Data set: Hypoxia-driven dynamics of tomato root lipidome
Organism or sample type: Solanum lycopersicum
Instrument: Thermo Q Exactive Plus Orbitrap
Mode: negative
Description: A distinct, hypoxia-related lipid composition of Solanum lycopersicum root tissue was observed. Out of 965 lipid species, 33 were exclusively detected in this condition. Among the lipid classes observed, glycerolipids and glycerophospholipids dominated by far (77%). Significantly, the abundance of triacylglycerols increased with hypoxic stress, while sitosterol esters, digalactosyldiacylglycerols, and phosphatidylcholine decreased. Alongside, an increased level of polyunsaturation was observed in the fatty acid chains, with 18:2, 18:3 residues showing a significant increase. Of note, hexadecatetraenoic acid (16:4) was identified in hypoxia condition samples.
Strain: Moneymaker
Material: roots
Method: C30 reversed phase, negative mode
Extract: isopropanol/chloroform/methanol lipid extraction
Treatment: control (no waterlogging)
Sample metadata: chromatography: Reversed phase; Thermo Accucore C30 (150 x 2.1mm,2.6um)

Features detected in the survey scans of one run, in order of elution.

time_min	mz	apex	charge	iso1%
3.12	566.3466	2.4e5	-	-
3.12	205.8834	4.8e4	-	-
3.14	194.9293	1.5e5	-	-
3.14	144.9784	9.6e4	-	-
3.14	132.9274	5.0e4	-	-
3.17	115.8785	1.3e5	-	-
3.17	513.3326	1.1e5	1	22
3.17	112.9801	7.2e4	-	-
3.17	112.9978	5.6e4	-	-
3.17	600.2095	5.4e4	-	-
3.20	116.9238	9.0e4	-	-
3.22	100.9246	4.8e5	-	-
3.22	116.8860	7.0e4	-	-
3.22	116.9691	4.9e4	-	-
3.25	478.2941	1.7e5	1	29
3.25	144.9166	9.1e4	-	-
3.25	468.3697	5.2e4	-	-
3.28	112.9884	6.8e4	-	-
3.28	158.9810	4.9e4	-	-
3.30	144.8670	7.5e4	-	-
3.33	572.3844	2.0e5	-	-
3.33	116.8862	6.7e4	-	-
3.33	432.2968	6.6e4	-	-
3.33	158.9676	5.9e4	-	-
3.35	497.2889	1.6e5	1	27
3.38	100.9246	5.0e5	-	-
3.38	112.9887	8.7e4	-	-
3.40	494.2896	5.9e4	-	-
3.43	144.9287	1.2e5	-	-
3.43	115.9160	1.2e5	-	-
3.43	144.8654	1.1e5	-	-
3.46	484.3318	3.8e5	-	-
3.46	557.3591	3.6e5	1	30
3.46	601.3628	1.3e5	-	-
3.46	193.9308	1.0e5	-	-
3.46	257.2123	8.2e4	-	-
3.46	645.3892	6.8e4	-	-
3.46	634.2672	6.5e4	-	-
3.46	170.0895	5.4e4	-	-
3.48	409.2363	1.0e5	-	-
3.48	144.9284	9.3e4	-	-
3.48	491.7839	8.8e4	-	-
3.48	473.2827	6.8e4	-	-
3.48	158.8921	6.3e4	-	-
3.48	689.4156	5.2e4	-	-
3.51	219.1840	3.9e5	-	-
3.51	219.0687	3.8e5	-	-
3.51	151.9879	1.3e5	-	-
3.51	201.1126	1.3e5	-	-
3.51	314.8608	9.0e4	-	-
3.51	219.1422	8.8e4	-	-
3.51	153.8676	8.7e4	-	-
3.51	215.8681	8.3e4	-	-
3.51	468.3000	7.9e4	-	-
3.51	116.9679	7.1e4	-	-
3.51	195.9306	5.8e4	-	-
3.51	115.9257	5.3e4	-	-
3.51	173.8682	4.8e4	-	-
3.54	342.8551	4.9e5	-	-
3.54	295.8672	7.2e4	-	-
3.56	219.2825	3.6e5	1	21
3.56	170.8324	8.7e4	-	-
3.56	165.8364	7.2e4	-	-
3.56	713.3967	6.9e4	-	-
3.56	124.8933	6.5e4	-	-
3.56	821.4182	6.5e4	-	-
3.56	155.8646	5.7e4	-	-
3.56	219.2053	5.5e4	-	-
3.56	193.8542	5.5e4	-	-
3.56	492.7823	5.3e4	-	-
3.56	257.8195	5.0e4	-	-
3.56	172.8293	4.8e4	-	-
3.59	219.0723	3.7e5	1	15
3.59	219.1607	2.5e5	-	-
3.59	219.1576	1.3e5	-	-
3.59	105.0180	5.9e4	-	-
3.59	215.1287	5.7e4	-	-
3.59	209.8335	5.3e4	-	-
3.62	341.8574	4.3e5	-	-
3.62	513.3103	4.0e5	1	36
3.62	343.8525	2.2e5	-	-
3.62	340.8596	2.1e5	-	-
3.62	321.8143	1.1e5	-	-
3.62	204.1512	9.2e4	-	-
3.62	219.1955	8.8e4	-	-
3.62	307.9044	8.3e4	-	-
3.62	181.8887	7.9e4	-	-
3.62	331.8288	6.7e4	-	-
3.62	312.7692	6.4e4	-	-
3.62	196.8539	6.0e4	-	-
3.62	504.3099	5.8e4	-	-
3.62	323.8848	4.9e4	-	-
3.62	258.9082	4.7e4	-	-
3.64	136.8905	5.0e5	-	-
3.64	197.8073	4.2e5	-	-
3.64	195.8103	3.0e5	-	-
3.64	339.2332	1.7e5	-	-
3.64	207.8361	1.6e5	-	-
3.64	183.8971	1.4e5	-	-
3.64	261.9143	1.3e5	-	-
3.64	490.7860	1.2e5	-	-
3.64	537.3282	1.1e5	-	-
3.64	332.8267	1.1e5	-	-
3.64	260.9165	7.4e4	-	-
3.64	489.7883	6.9e4	-	-
3.64	255.1520	6.8e4	-	-
3.64	203.8832	6.0e4	-	-
3.64	130.0497	5.3e4	-	-
3.64	168.8354	4.9e4	-	-
3.64	329.8463	4.7e4	-	-
3.67	219.0680	4.2e5	-	-
3.67	557.3364	2.0e5	1	36
3.67	179.8915	1.9e5	-	-
3.67	279.0724	1.9e5	-	-
3.67	145.0860	1.6e5	-	-
3.67	205.8392	1.5e5	-	-
3.67	207.0506	1.1e5	-	-
3.67	580.3622	1.0e5	-	-
3.67	187.1332	7.8e4	-	-
3.67	234.8199	6.9e4	-	-
3.67	219.1382	6.0e4	-	-
3.67	322.7977	5.9e4	-	-
3.67	225.8968	5.7e4	-	-
3.67	219.1991	5.4e4	-	-
3.67	139.9070	5.0e4	-	-
3.67	165.0185	4.7e4	-	-
3.70	163.8964	2.3e5	-	-
3.70	319.8171	1.3e5	-	-
3.70	132.8990	9.9e4	-	-
3.70	718.4304	9.8e4	-	-
3.70	137.8907	8.6e4	-	-
3.70	167.0705	5.7e4	-	-
3.70	301.2388	4.8e4	-	-
3.72	117.9178	5.3e5	-	-
3.72	234.1576	1.9e5	-	-
3.72	116.0340	9.1e4	-	-
3.72	289.8465	4.9e4	-	-
3.75	113.0231	1.6e5	-	-
3.75	115.9595	1.3e5	-	-
3.75	116.9234	9.8e4	-	-
3.75	144.9791	9.2e4	-	-
3.75	112.9881	7.9e4	-	-
3.78	293.8699	2.1e5	-	-
3.78	135.8936	1.8e5	-	-
3.78	112.9978	6.7e4	-	-
3.78	135.9013	6.2e4	-	-
3.80	148.9380	1.3e5	-	-
3.83	144.9284	1.0e5	-	-
3.83	112.9883	8.0e4	-	-
3.86	193.0344	4.9e4	-	-
3.87	115.9151	1.4e5	-	-
3.87	418.8764	1.3e5	-	-
3.90	144.9162	1.1e5	-	-
3.90	158.9675	5.3e4	-	-
3.92	116.9227	6.3e4	-	-
3.96	115.9153	1.6e5	-	-
3.99	116.9312	6.6e4	-	-
4.05	158.9680	4.8e4	-	-
4.05	233.1909	4.8e4	-	-
4.08	115.9159	1.4e5	-	-
4.08	116.9238	8.9e4	-	-
4.15	112.9884	7.5e4	-	-
4.15	293.2126	4.9e4	-	-
4.17	144.9283	1.1e5	-	-
4.17	116.9316	7.0e4	-	-
4.17	158.9811	5.4e4	-	-
4.21	112.9978	4.7e4	-	-
4.26	116.9235	8.6e4	-	-
4.26	112.9800	5.3e4	-	-
4.31	115.9158	9.3e4	-	-
4.31	538.3155	9.1e4	-	-
4.31	664.4202	5.7e4	-	-
4.31	215.0095	5.0e4	-	-
4.33	115.9155	1.4e5	-	-
4.33	422.1407	1.3e5	-	-
4.33	144.9172	9.5e4	-	-
4.33	377.1428	8.2e4	-	-
4.33	317.2336	5.2e4	-	-
4.45	116.9238	8.1e4	-	-
4.52	257.9086	2.9e5	-	-
4.52	365.2369	2.0e5	1	26
4.52	144.9163	1.0e5	-	-
4.52	371.8859	7.3e4	-	-
4.55	115.9151	1.4e5	-	-
4.55	115.9606	1.1e5	-	-
4.55	116.9689	5.6e4	-	-
4.60	471.3806	1.8e5	1	24
4.60	301.9042	9.4e4	-	-
4.60	112.9801	6.0e4	-	-
4.60	158.9677	5.5e4	-	-
4.63	372.1248	1.6e5	1	23
4.63	116.9237	9.6e4	-	-
4.63	551.3441	5.2e4	-	-
4.65	327.1271	1.4e5	-	-
4.65	144.9784	9.1e4	-	-
4.65	737.3971	8.1e4	1	38
4.65	159.0392	4.9e4	-	-
4.73	144.9174	8.8e4	-	-
4.73	297.2437	4.7e4	-	-
4.77	144.9283	1.1e5	-	-
